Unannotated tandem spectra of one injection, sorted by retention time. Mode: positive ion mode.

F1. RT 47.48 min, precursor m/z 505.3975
(489.1434 135)
(488.3972 447)
(487.4099 1000)
(469.4411 95)
(460.3950 511)
(447.3799 79)
(445.4254 134)
(424.3196 112)
(417.0946 175)
(375.3828 131)
(373.1339 88)
(283.0542 130)
(281.1150 96)
(184.0194 106)

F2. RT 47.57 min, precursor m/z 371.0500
(355.0305 334)
(353.0971 265)
(328.9739 1000)
(325.2878 43)
(310.9792 98)
(295.0121 144)
(268.9566 59)
(259.1133 352)
(241.0702 102)
(194.9471 256)
(146.9817 134)
(128.9566 114)

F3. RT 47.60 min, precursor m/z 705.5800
(687.6733 151)
(186.0143 134)
(185.0179 338)
(184.0111 1000)

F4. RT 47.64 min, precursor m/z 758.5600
(699.5247 46)
(503.1581 102)
(429.1115 59)
(281.0314 113)
(186.0345 61)
(184.9881 194)
(184.0194 1000)

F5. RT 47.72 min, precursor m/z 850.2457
(832.6523 117)
(815.0970 1000)
(791.4316 60)
(665.6356 96)
(577.1881 110)
(519.1184 69)
(503.0392 201)
(445.0713 214)
(429.0498 169)
(371.1136 206)
(354.9996 663)
(341.0090 102)
(281.1115 117)
(267.0168 65)

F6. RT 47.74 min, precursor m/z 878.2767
(860.7769 162)
(859.8197 94)
(819.5524 314)
(815.1846 470)
(791.6161 77)
(577.2003 141)
(503.1150 260)
(445.1493 213)
(429.1442 279)
(371.1660 300)
(355.0655 1000)
(341.0082 133)
(281.0553 221)
(267.0251 87)

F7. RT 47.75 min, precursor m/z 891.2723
(873.6748 1000)
(872.7521 771)
(833.7433 308)
(832.6378 247)
(831.7241 287)
(806.7277 394)
(805.5696 331)
(804.6869 318)
(803.6677 457)
(726.6387 296)
(725.8193 338)
(706.6915 627)
(705.6136 360)
(593.3928 228)

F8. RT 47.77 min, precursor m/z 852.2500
(833.6289 77)
(817.1180 1000)
(793.4421 205)
(667.7155 159)
(505.2442 80)
(447.2540 105)
(445.3352 73)
(373.1852 83)
(372.0201 63)
(371.2452 101)
(357.0521 196)
(356.1106 169)
(355.0782 176)
(281.1090 107)

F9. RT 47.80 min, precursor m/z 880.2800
(862.6740 400)
(821.5563 476)
(820.5593 572)
(817.2671 739)
(816.6371 392)
(793.5509 1000)
(636.5907 342)
(635.6828 385)
(447.1252 324)
(431.0963 281)
(371.0275 374)
(357.0691 573)
(356.0915 373)
(355.0917 948)

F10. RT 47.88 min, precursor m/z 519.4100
(503.2896 86)
(502.4981 1000)
(501.4610 497)
(483.4960 41)
(474.2572 188)
(460.4144 47)
(459.5578 44)
(281.0338 72)
(280.2581 67)

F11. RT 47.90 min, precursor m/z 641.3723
(624.5673 196)
(623.5844 460)
(622.6763 98)
(605.5698 80)
(596.5044 185)
(583.3475 123)
(582.4438 92)
(581.4790 179)
(578.5443 203)
(553.4203 75)
(542.5447 88)
(355.2771 983)
(269.2087 93)
(194.9634 1000)

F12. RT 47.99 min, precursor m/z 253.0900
(235.1070 1000)
(225.2158 46)
(217.2740 167)
(210.9871 770)
(207.1681 144)
(197.1383 122)
(194.9924 525)
(193.1337 135)
(177.0406 91)
(175.0214 55)
(168.8790 71)
(137.0415 42)
(123.0147 62)

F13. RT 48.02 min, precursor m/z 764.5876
(706.5707 140)
(623.5179 1000)
(579.5552 60)
(184.0311 153)

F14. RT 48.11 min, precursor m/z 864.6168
(778.2806 55)
(739.3221 49)
(737.3582 51)
(669.4411 78)
(593.7849 55)
(545.4498 175)
(523.4608 85)
(209.7942 51)
(187.1406 44)
(184.0723 1000)
(171.0299 59)
(146.9809 196)
(131.9476 44)
(124.9959 54)

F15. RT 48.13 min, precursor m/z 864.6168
(846.6736 321)
(828.7250 93)
(806.6892 202)
(801.2537 484)
(785.1611 77)
(779.5815 98)
(766.5569 58)
(728.6561 686)
(679.6718 1000)
(653.1854 80)
(651.6548 120)
(563.2285 208)
(540.6411 205)
(355.1038 79)

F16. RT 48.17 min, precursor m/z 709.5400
(187.0797 47)
(186.0767 315)
(185.0759 372)
(184.0723 1000)

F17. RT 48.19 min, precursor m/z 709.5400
(186.9852 66)
(186.0095 367)
(185.0201 443)
(184.0243 1000)

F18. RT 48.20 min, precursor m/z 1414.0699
(1355.1838 58)
(891.6658 46)
(890.6692 62)
(722.6123 88)
(721.6113 146)
(720.6306 81)
(708.5953 583)
(707.6166 1000)
(706.6100 601)

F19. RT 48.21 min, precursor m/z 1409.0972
(890.3448 52)
(889.6266 1000)
(720.6284 79)
(706.5820 745)
(703.6410 650)

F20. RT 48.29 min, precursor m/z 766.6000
(749.5640 57)
(748.7014 80)
(721.5211 346)
(708.5917 207)
(707.5115 451)
(661.5129 72)
(625.6832 344)
(624.5844 59)
(583.6886 83)
(496.3817 71)
(183.9892 1000)

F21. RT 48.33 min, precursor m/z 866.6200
(849.6744 128)
(848.7993 260)
(808.6632 336)
(807.5421 122)
(806.7285 84)
(803.2382 174)
(779.7278 84)
(730.7075 114)
(728.5792 171)
(682.6901 97)
(681.5586 1000)
(625.6926 81)
(542.6145 89)
(184.0673 112)

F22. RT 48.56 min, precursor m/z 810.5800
(187.0806 42)
(186.0766 231)
(185.0759 293)
(184.0723 1000)

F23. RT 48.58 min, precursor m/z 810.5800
(728.5505 500)
(669.6525 77)
(625.5339 89)
(186.9762 49)
(185.9834 222)
(185.0020 300)
(183.9991 1000)

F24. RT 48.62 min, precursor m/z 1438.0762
(1379.1564 67)
(915.6758 52)
(889.6394 60)
(746.5856 162)
(732.5693 1000)
(720.6034 133)
(706.5759 902)

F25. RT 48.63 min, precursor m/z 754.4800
(695.4592 241)
(571.4672 427)
(549.4850 184)
(318.1435 1000)
(219.1733 133)
(184.0724 96)
(146.9811 391)

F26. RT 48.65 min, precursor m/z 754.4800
(696.2874 40)
(695.5092 1000)
(571.5281 161)
(536.3275 621)
(318.1315 288)

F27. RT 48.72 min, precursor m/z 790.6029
(732.6427 443)
(649.5645 244)
(605.6205 1000)
(184.0202 116)

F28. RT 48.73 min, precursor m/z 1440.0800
(1381.1637 122)
(916.6761 67)
(748.6106 80)
(747.6211 143)
(746.6724 76)
(734.6105 630)
(733.6165 1000)
(732.6123 557)
(722.6095 78)
(721.6420 125)
(720.6221 93)
(708.5853 478)
(707.6063 863)
(706.6088 597)

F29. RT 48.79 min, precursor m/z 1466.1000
(1407.1498 47)
(917.6453 43)
(916.6796 53)
(748.6666 83)
(747.6064 140)
(746.6034 81)
(734.5873 566)
(733.6211 1000)
(732.6333 608)

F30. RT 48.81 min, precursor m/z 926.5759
(909.4487 366)
(908.4933 877)
(882.6364 330)
(867.5697 1000)
(866.5253 301)
(738.6382 396)
(727.7086 342)
(725.4686 569)
(666.6278 614)
(664.5591 561)
(552.3775 371)
(551.5206 533)
(478.3511 584)
(357.6638 402)

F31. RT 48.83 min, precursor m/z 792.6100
(775.7206 53)
(774.5510 238)
(754.7035 60)
(734.7109 529)
(733.6147 219)
(732.6162 46)
(651.6370 481)
(624.5490 52)
(623.5160 1000)
(607.5848 706)
(606.7014 109)
(605.6047 112)
(522.5053 59)
(183.9826 336)

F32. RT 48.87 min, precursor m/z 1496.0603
(1437.1631 395)
(1130.4473 797)
(1129.3494 104)
(1001.8466 82)
(915.8428 78)
(856.4656 128)
(790.6805 338)
(778.5898 211)
(764.5564 1000)
(763.8358 103)
(748.6427 764)
(746.8030 135)
(732.6260 704)
(706.5889 184)

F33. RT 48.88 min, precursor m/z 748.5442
(730.6002 460)
(689.5601 167)
(688.5607 133)
(565.5702 43)
(362.2950 42)
(184.0372 1000)

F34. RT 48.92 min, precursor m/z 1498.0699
(1439.0786 149)
(1131.9124 565)
(949.7112 83)
(792.6219 131)
(766.6417 1000)
(765.5919 237)
(764.6918 146)
(750.6473 312)
(748.5901 158)
(747.6757 67)
(746.7432 130)
(734.6831 187)
(733.6646 106)
(732.6370 409)

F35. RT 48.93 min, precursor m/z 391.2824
(373.3228 64)
(279.1309 946)
(261.1307 188)
(166.9533 190)
(148.9672 1000)
(113.0789 346)

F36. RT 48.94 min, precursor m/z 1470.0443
(1297.9272 60)
(186.0768 134)
(185.0760 149)
(184.0721 1000)
(124.9992 50)

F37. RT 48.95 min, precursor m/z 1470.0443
(1117.5411 264)
(1104.9194 175)
(1104.2916 611)
(1103.4961 214)
(764.5760 275)
(748.6630 281)
(738.6333 442)
(737.5807 365)
(736.6439 744)
(735.6794 1000)
(734.7009 555)
(733.6166 419)
(732.7046 174)
(706.6364 227)

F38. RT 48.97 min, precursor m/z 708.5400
(186.0767 120)
(185.0760 263)
(184.0723 1000)

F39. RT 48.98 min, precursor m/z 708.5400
(186.0269 144)
(185.0313 310)
(184.0419 1000)

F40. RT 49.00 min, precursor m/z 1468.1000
(186.0768 108)
(185.0760 211)
(184.0723 1000)
(124.9992 49)

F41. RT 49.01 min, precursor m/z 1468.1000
(1409.2222 65)
(918.6980 71)
(917.7301 71)
(750.6721 47)
(749.6453 102)
(748.6174 137)
(747.6212 84)
(736.6036 258)
(735.5973 737)
(734.6306 1000)
(733.6265 711)
(732.6564 230)

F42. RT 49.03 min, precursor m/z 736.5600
(187.0802 76)
(186.0767 324)
(185.0759 333)
(184.0723 1000)
(124.9994 40)

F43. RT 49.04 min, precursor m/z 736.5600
(187.0232 108)
(185.9879 456)
(185.0016 405)
(183.9925 1000)

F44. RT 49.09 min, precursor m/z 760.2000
(701.5265 47)
(700.5200 78)
(505.1366 49)
(478.3606 48)
(476.3164 46)
(445.1003 500)
(429.0883 305)
(371.1091 1000)
(355.0532 914)
(341.0159 101)
(281.0036 75)
(266.9438 117)
(184.9942 75)
(184.0125 843)

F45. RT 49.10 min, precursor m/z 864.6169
(847.8508 72)
(846.7072 408)
(808.4705 60)
(806.6248 224)
(805.6832 88)
(804.5852 54)
(801.2246 210)
(734.6228 43)
(679.6029 1000)
(654.3607 43)
(653.1896 146)
(579.1141 86)
(563.1921 214)
(355.1098 77)

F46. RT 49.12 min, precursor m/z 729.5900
(711.6486 110)
(670.5250 1000)
(669.5667 190)
(546.5051 114)
(184.0294 699)

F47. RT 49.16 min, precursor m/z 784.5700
(725.4928 110)
(186.0029 64)
(185.0036 238)
(184.0006 1000)

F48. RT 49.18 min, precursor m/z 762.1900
(744.5620 358)
(703.5453 129)
(702.5325 396)
(577.5957 110)
(447.1373 206)
(445.1411 118)
(431.1325 146)
(373.0933 360)
(372.1142 175)
(371.1442 364)
(357.0936 324)
(356.0858 199)
(355.0934 300)
(184.0391 1000)

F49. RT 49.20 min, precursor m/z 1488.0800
(796.6398 85)
(782.5957 453)
(756.5758 717)
(755.5817 1000)
(754.5836 612)
(747.6887 105)
(746.7078 90)
(732.6648 175)
(706.5391 339)
(697.5790 92)
(696.4752 165)
(695.4750 127)
(572.4861 178)
(571.4685 113)

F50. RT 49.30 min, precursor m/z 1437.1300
(916.7769 44)
(915.7057 927)
(746.6892 94)
(733.6091 43)
(732.5953 1000)
(705.6395 584)
(704.6125 51)

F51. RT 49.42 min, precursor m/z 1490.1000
(1431.1182 56)
(941.7239 60)
(915.7339 55)
(784.6525 146)
(783.6525 208)
(782.6328 110)
(772.6512 136)
(758.6545 1000)
(757.8477 59)
(746.6986 140)
(732.6152 898)
(708.6503 71)
(707.6146 174)
(706.6085 126)

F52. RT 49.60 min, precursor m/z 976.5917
(958.9089 1000)
(931.7864 296)
(859.6254 272)
(811.2751 245)
(793.6415 419)
(782.7572 236)
(778.4435 173)
(762.6299 200)
(761.7576 214)
(735.5938 426)
(723.3871 332)
(702.5841 176)
(682.5596 214)
(392.3589 179)

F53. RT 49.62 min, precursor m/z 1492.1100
(1433.1184 164)
(916.7423 65)
(774.7345 111)
(773.6339 155)
(772.5957 93)
(760.6086 829)
(759.6195 1000)
(758.5739 594)
(748.7309 89)
(747.6655 111)
(746.7039 135)
(734.6158 469)
(733.5957 883)
(732.6022 704)

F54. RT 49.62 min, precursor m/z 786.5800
(645.4816 248)
(623.5002 71)
(187.0799 76)
(186.0768 323)
(185.0760 327)
(184.0723 1000)
(164.0074 95)
(124.9992 44)
(120.9656 70)

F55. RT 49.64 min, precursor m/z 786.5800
(743.5226 649)
(727.5081 212)
(645.5244 516)
(187.0610 56)
(186.0019 405)
(185.0153 404)
(184.0015 1000)

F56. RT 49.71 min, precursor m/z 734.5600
(186.0225 112)
(185.0428 269)
(184.0532 1000)

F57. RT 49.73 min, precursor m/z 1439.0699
(1380.1824 104)
(917.7687 75)
(916.7007 151)
(915.6223 93)
(747.5848 139)
(746.6094 133)
(734.4468 114)
(733.5889 1000)
(732.5995 875)
(721.5996 114)
(720.5684 121)
(707.5714 770)
(706.6141 866)
(705.6710 56)

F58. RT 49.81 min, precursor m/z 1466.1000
(1407.2517 51)
(917.7112 46)
(916.6852 49)
(748.6149 96)
(747.6296 152)
(746.6455 95)
(734.5999 573)
(733.6151 1000)
(732.6008 598)

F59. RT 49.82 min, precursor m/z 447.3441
(307.1209 331)
(289.0239 1000)
(148.8973 45)
(141.0390 669)
(99.0744 152)
(85.1156 160)

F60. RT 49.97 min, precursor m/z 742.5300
(601.5074 1000)
(600.5037 128)
(599.5004 86)
(315.2787 138)
(314.2757 292)
(313.2723 211)
(203.1784 54)
(184.0723 386)

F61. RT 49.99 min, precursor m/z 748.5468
(730.5765 372)
(689.5740 103)
(688.5526 100)
(607.5240 55)
(390.2884 109)
(388.8625 59)
(388.2435 1000)
(361.2601 242)
(184.0141 532)

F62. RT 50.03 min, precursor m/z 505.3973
(505.3984 357)
(497.0199 69)
(489.1970 118)
(488.4753 266)
(487.4584 1000)
(469.4997 160)
(460.2281 313)
(447.4703 99)
(445.3403 86)
(283.0684 194)
(282.0836 98)
(281.0771 191)
(235.1618 70)
(221.9810 76)

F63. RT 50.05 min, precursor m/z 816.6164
(798.7051 57)
(758.7155 140)
(675.6061 1000)
(631.6465 455)
(630.6123 51)
(184.0389 110)

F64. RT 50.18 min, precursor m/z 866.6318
(848.6429 192)
(830.6530 41)
(808.7141 175)
(807.9630 75)
(806.7318 41)
(784.6371 72)
(781.6826 89)
(725.7694 42)
(681.6493 1000)

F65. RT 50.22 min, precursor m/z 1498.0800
(1132.0559 187)
(1121.3019 202)
(782.6646 159)
(766.6769 1000)
(765.6067 181)
(762.6471 190)
(755.2397 208)
(749.6029 183)
(748.7228 288)
(746.7079 201)
(739.6964 164)
(734.8474 197)
(732.7200 266)
(716.5801 166)

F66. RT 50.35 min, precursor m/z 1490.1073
(1431.1499 70)
(941.7198 61)
(915.5929 47)
(772.6224 153)
(758.6289 1000)
(746.6335 138)
(732.5978 959)

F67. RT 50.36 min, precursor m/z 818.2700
(759.6744 122)
(755.3503 282)
(741.1680 440)
(677.7063 199)
(676.6471 506)
(633.6722 217)
(519.1801 228)
(503.1487 1000)
(445.1914 208)
(429.1956 559)
(371.1215 216)
(355.0978 268)
(341.0700 118)
(281.0328 441)

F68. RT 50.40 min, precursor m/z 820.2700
(761.5908 507)
(757.2664 422)
(743.2335 644)
(742.3882 202)
(505.1178 1000)
(504.1088 365)
(503.1098 401)
(447.1235 233)
(431.0779 429)
(429.0848 323)
(371.1631 196)
(357.0533 221)
(281.0430 295)
(184.0065 291)

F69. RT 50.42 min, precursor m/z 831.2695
(772.4934 60)
(771.4907 117)
(648.5020 472)
(647.4979 1000)
(626.5207 72)
(625.5167 145)
(339.2881 82)
(184.0724 298)
(146.9812 716)

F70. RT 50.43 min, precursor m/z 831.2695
(772.5485 470)
(771.5393 1000)
(648.5802 84)
(647.5433 142)

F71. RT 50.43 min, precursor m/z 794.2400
(361.0218 45)
(357.0673 85)
(301.0578 70)
(239.0741 51)
(237.0784 43)
(185.0758 100)
(184.0723 1000)

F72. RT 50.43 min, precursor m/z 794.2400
(759.2661 467)
(745.2007 1000)
(744.5348 201)
(653.5742 291)
(652.6001 200)
(507.0793 379)
(506.1443 293)
(505.1565 411)
(447.1365 112)
(433.1178 117)
(432.0726 145)
(431.0954 234)
(373.1464 118)
(283.0539 132)

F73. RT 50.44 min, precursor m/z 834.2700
(816.6741 105)
(775.6152 75)
(774.5985 253)
(773.6978 86)
(747.6195 87)
(650.5557 42)
(649.6001 326)
(648.5710 44)
(446.3651 46)
(355.1812 56)
(185.0038 104)
(184.0632 1000)

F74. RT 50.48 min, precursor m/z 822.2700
(804.5576 445)
(763.5674 525)
(762.6008 789)
(759.4133 514)
(745.2297 1000)
(637.6547 251)
(507.1218 803)
(506.1002 655)
(505.1492 651)
(433.1268 321)
(431.1109 397)
(373.2672 251)
(283.0737 344)
(184.0475 667)

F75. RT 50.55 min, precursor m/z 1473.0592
(1109.4467 67)
(941.6307 1000)
(900.5149 41)
(884.5924 56)
(772.7400 46)
(758.6071 772)
(731.7546 61)
(717.7534 603)
(716.7843 58)

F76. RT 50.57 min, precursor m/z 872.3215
(854.7786 769)
(853.9828 300)
(836.3862 157)
(813.6382 428)
(812.5947 885)
(811.6433 742)
(689.6670 158)
(687.7437 1000)
(616.2963 289)
(615.3392 282)
(590.2601 112)
(548.6722 135)
(502.5847 300)
(184.0330 382)

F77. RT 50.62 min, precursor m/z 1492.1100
(1433.1653 131)
(916.7402 59)
(774.6054 76)
(773.6066 160)
(772.5913 71)
(760.6006 582)
(759.6140 1000)
(758.6523 777)
(748.5458 75)
(747.6344 142)
(746.6676 87)
(734.5851 632)
(733.6078 963)
(732.5951 591)

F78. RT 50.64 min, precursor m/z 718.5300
(577.5957 1000)
(576.6293 142)
(575.6199 86)
(549.5518 77)
(184.0496 176)

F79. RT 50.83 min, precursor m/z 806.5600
(788.6584 58)
(747.5847 508)
(746.5795 523)
(745.6274 43)
(623.5842 90)
(622.6135 65)
(621.6256 45)
(184.0504 1000)

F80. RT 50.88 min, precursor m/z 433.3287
(416.4119 78)
(415.4992 119)
(322.9433 355)
(320.8997 478)
(318.9670 82)
(307.1583 270)
(293.1456 291)
(289.0732 979)
(275.0841 1000)
(148.9748 214)
(141.0063 691)
(127.0689 613)
(99.0802 193)
(85.0903 333)

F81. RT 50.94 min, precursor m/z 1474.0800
(1437.9369 262)
(1275.1281 181)
(1109.1281 171)
(875.6515 270)
(873.6986 151)
(872.7943 140)
(760.8521 179)
(758.6265 168)
(754.6891 1000)
(742.7140 745)
(716.8040 147)
(695.5907 254)
(683.5827 162)
(571.6333 232)

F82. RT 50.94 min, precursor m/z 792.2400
(651.5657 1000)
(650.6145 220)
(607.6086 50)
(606.6349 105)
(185.0650 42)
(184.0060 288)

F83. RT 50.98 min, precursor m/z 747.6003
(729.6655 210)
(688.5443 79)
(623.5381 104)
(184.0164 1000)

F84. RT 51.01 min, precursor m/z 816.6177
(798.7256 47)
(758.6672 1000)
(675.6046 445)
(631.6411 500)
(184.0572 97)

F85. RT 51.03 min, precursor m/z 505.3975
(488.3480 112)
(487.4268 1000)
(486.4814 120)
(460.4099 383)
(447.3510 167)
(446.3921 105)
(417.2027 150)
(415.2951 195)
(407.2214 83)
(333.2901 109)
(283.1009 165)
(281.1373 104)
(241.1149 78)
(184.0656 94)

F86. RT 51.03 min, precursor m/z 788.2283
(745.4730 61)
(647.4976 608)
(625.5156 140)
(603.5316 125)
(339.2884 66)
(186.0767 67)
(185.0761 99)
(184.0724 1000)
(164.0076 266)
(120.9657 164)

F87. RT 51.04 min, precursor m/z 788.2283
(770.5668 60)
(745.5421 988)
(665.5485 79)
(647.5918 1000)
(603.5676 437)
(445.1111 64)
(371.1523 89)
(355.0389 82)
(185.0149 57)
(183.9802 271)

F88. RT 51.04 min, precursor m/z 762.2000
(621.4839 47)
(186.0768 220)
(185.0762 293)
(184.0724 1000)
(124.9994 44)

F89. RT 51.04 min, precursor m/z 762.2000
(719.5413 201)
(621.5909 229)
(447.1716 136)
(445.1192 71)
(431.1182 74)
(373.1193 193)
(372.1401 126)
(371.1374 183)
(357.1229 130)
(356.1254 89)
(355.1205 135)
(186.0493 259)
(185.0404 364)
(184.0353 1000)

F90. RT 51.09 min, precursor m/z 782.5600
(723.5631 220)
(722.5334 437)
(598.5688 59)
(184.0511 1000)

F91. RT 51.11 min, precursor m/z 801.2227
(783.7362 690)
(782.6582 673)
(757.6223 124)
(743.6986 180)
(742.5577 393)
(741.5905 319)
(660.6396 309)
(659.6378 322)
(629.7908 75)
(618.6509 60)
(616.6360 74)
(415.3112 80)
(185.1077 89)
(184.0311 1000)

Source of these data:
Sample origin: Mus musculus
MS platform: LTQ Orbitrap Velos
Material: lung
Method: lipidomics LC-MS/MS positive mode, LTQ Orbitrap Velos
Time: 7 days
Dataset: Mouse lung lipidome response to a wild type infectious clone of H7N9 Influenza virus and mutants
